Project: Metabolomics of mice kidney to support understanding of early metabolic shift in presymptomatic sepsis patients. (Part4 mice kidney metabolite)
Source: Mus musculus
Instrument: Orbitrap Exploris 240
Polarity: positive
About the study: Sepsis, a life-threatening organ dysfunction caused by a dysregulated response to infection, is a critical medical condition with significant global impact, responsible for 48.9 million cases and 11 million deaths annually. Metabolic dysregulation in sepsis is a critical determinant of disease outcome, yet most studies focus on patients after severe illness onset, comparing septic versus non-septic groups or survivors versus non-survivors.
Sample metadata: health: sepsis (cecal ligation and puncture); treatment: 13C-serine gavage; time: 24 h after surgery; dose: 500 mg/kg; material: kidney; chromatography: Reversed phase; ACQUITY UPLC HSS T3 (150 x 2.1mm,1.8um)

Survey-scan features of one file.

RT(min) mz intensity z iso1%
5.38 212.089 3.8e6 1 11
5.39 268.104 1.7e7 1 14
5.39 424.212 5.0e6 2 41
5.40 294.181 1.5e7 1 16
5.42 243.183 6.3e6 2 27
5.43 78.046 3.8e6 - -
5.44 267.134 5.5e6 1 14
5.44 146.081 5.3e6 1 11
5.45 391.201 1.4e7 1 17
5.45 334.186 4.7e6 1 16
5.47 288.203 4.7e6 1 13
5.47 551.319 4.0e6 1 29
5.51 320.175 6.4e6 1 12
5.53 174.136 1.2e8 1 9
5.53 128.131 4.2e7 1 8
5.53 127.125 9.1e6 1 9
5.53 173.130 7.8e6 - -
5.53 274.213 6.5e6 1 13
5.54 359.240 6.5e6 1 15
5.55 322.187 8.9e6 1 17
5.55 377.203 5.3e6 1 17
5.56 334.186 2.4e7 1 17
5.56 373.281 8.0e6 1 21
5.56 233.150 5.8e6 1 10
5.57 166.086 1.1e8 1 10
5.57 120.081 6.3e7 1 9
5.57 418.266 1.6e7 1 18
5.58 188.092 3.2e7 1 14
5.58 190.098 1.6e7 1 7
5.58 210.074 5.4e6 1 14
5.59 249.127 1.1e7 1 11
5.62 487.324 1.7e7 1 25
5.62 542.330 4.8e6 1 28
5.64 243.183 8.2e6 2 29
5.64 203.139 4.7e6 1 8
5.64 302.219 4.0e6 1 13
5.65 253.118 1.3e7 1 13
5.65 344.685 9.5e6 2 33
5.65 688.363 5.3e6 1 32
5.66 295.129 3.8e6 1 15
5.67 195.123 1.3e7 1 8
5.67 281.150 1.2e7 1 15
5.67 154.050 9.1e6 1 8
5.68 334.186 2.6e7 1 17
5.69 219.134 1.3e7 1 10
5.69 494.261 6.6e6 - -
5.69 377.203 5.7e6 1 17
5.69 399.185 3.8e6 1 17
5.70 494.746 2.9e7 2 52
5.73 543.278 7.0e6 1 24
5.73 318.202 4.8e6 1 14
5.74 203.139 1.0e7 1 10
5.74 246.145 4.6e6 - -
5.75 357.747 1.0e7 2 37
5.76 589.354 1.4e7 3 97
5.76 380.193 4.6e6 2 41
5.77 540.801 5.3e6 2 65
5.78 595.325 2.6e7 2 60
5.78 473.308 6.0e6 1 23
5.79 220.118 1.0e8 1 10
5.79 242.100 2.0e7 1 10
5.79 260.160 1.7e7 1 11
5.79 461.211 8.6e6 - -
5.79 243.134 4.8e6 1 14
5.79 242.150 4.3e6 1 9
5.79 202.107 4.0e6 1 12
5.80 237.123 2.8e7 1 12
5.81 249.127 6.1e6 1 10
5.81 516.755 4.5e6 2 43
5.84 458.309 6.2e6 1 21
5.85 431.219 6.5e6 2 44
5.86 299.190 9.4e6 2 28
5.86 223.108 8.8e6 1 12
5.86 501.315 4.2e6 1 21
5.86 597.372 4.1e6 1 32
5.87 203.139 4.4e7 1 10
5.87 132.102 6.3e6 1 6
5.87 225.121 4.6e6 1 11
5.87 405.271 4.2e6 1 21
5.88 115.039 1.0e7 1 7
5.89 304.176 2.1e7 1 15
5.89 233.149 1.8e7 1 11
5.91 501.754 2.5e7 2 55
5.91 316.212 1.1e7 1 18
5.95 278.117 8.1e6 - -
5.96 231.170 3.9e7 1 13
5.96 288.192 4.0e6 - -
5.97 351.693 9.1e6 2 34
5.97 250.093 4.6e6 1 18
5.97 702.379 3.7e6 1 36
5.99 671.055 1.9e7 3 99
5.99 243.134 7.3e6 1 12
5.99 261.144 5.6e6 1 13
5.99 643.360 4.7e6 2 83
6.00 203.139 4.1e7 1 10
6.00 86.096 1.2e7 1 5
6.00 233.150 1.2e7 1 12
6.00 239.149 1.1e7 1 10
6.00 580.620 3.7e6 3 94
6.02 247.129 9.9e6 1 11
